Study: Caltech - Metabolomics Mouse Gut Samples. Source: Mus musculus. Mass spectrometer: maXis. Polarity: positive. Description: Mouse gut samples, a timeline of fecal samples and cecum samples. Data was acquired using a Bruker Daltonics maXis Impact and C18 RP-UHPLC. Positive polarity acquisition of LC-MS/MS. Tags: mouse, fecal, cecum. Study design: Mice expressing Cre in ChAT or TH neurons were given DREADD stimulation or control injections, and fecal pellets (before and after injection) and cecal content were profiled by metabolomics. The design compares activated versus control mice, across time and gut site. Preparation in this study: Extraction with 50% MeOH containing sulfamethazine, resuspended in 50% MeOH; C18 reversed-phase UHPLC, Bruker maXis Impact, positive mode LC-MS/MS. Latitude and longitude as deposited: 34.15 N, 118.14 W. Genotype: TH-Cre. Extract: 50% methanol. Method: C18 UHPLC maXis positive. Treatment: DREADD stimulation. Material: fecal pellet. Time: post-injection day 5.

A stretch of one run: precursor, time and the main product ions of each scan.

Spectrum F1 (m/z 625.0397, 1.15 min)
477.9912,442;
540.0071,1332;
622.0287,9999;
623.0310,1830

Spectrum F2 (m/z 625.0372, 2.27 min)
477.9888,552;
540.0074,1324;
558.0161,445;
622.0290,9999;
623.0321,1909

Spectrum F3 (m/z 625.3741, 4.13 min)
477.9899,454;
540.0070,1258;
558.0173,440;
622.0289,9999;
623.0317,2798

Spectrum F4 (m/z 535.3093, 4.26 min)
535.3098,9999

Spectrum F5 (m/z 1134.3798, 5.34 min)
513.3554,9999;
514.3614,2934;
515.3607,517;
644.0153,5873;
645.0167,736

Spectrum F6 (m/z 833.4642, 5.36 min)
833.4678,9999

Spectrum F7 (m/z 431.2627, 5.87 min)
373.2559,1802;
374.2622,456;
431.2614,9999

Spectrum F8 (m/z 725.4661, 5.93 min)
671.4178,165;
725.4644,9999

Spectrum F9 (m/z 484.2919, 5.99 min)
98.9887,2724;
299.2592,9999;
484.2968,5090

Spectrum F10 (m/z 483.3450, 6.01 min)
299.2585,2295;
420.2591,554;
437.2664,8495;
438.2678,2496;
483.3434,9999

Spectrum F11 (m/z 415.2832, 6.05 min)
121.0998,540;
128.0727,694;
135.0792,540;
161.1294,488;
275.2003,578;
357.2790,713;
413.2625,4677;
415.2822,9999

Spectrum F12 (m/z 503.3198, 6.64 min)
445.3153,1720;
446.3173,376;
447.3162,90;
503.3194,9999

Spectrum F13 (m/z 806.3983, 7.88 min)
645.3239,465;
646.3243,501;
806.3992,9999

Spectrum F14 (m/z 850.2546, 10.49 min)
147.0680,909;
223.0647,3266;
281.0539,1993;
285.0113,1854;
286.0126,1206;
299.0605,2563;
341.0161,1672;
355.0716,9999;
356.0756,3320;
357.0639,2605;
358.0730,1109;
359.0272,2442;
360.0245,915;
361.0320,1012;
371.1021,3108;
372.1053,1073;
373.1008,1169;
429.0941,2285

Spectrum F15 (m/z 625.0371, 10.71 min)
477.9896,448;
540.0057,1103;
622.0288,9999;
623.0325,2059

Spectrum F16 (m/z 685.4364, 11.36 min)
559.5183,66;
685.4359,9999

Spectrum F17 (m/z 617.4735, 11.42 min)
287.9464,445;
393.9716,730;
415.9614,404;
477.9836,678;
540.0098,1672;
558.0120,1004;
559.5194,9999;
560.5200,3535

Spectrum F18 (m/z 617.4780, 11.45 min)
216.9221,720;
290.9257,937;
331.9536,867;
351.9586,841;
413.9898,763;
475.9916,754;
477.9923,772;
539.9995,3608;
558.0128,850;
559.4485,754;
559.5173,9999;
560.5164,2956;
561.5256,737;
615.5699,824

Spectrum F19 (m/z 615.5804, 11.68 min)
90.9778,179;
615.5801,9999

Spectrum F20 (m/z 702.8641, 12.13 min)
90.9779,546;
158.9645,2317;
226.9528,9999;
294.9385,539;
362.9277,2047;
430.9164,493
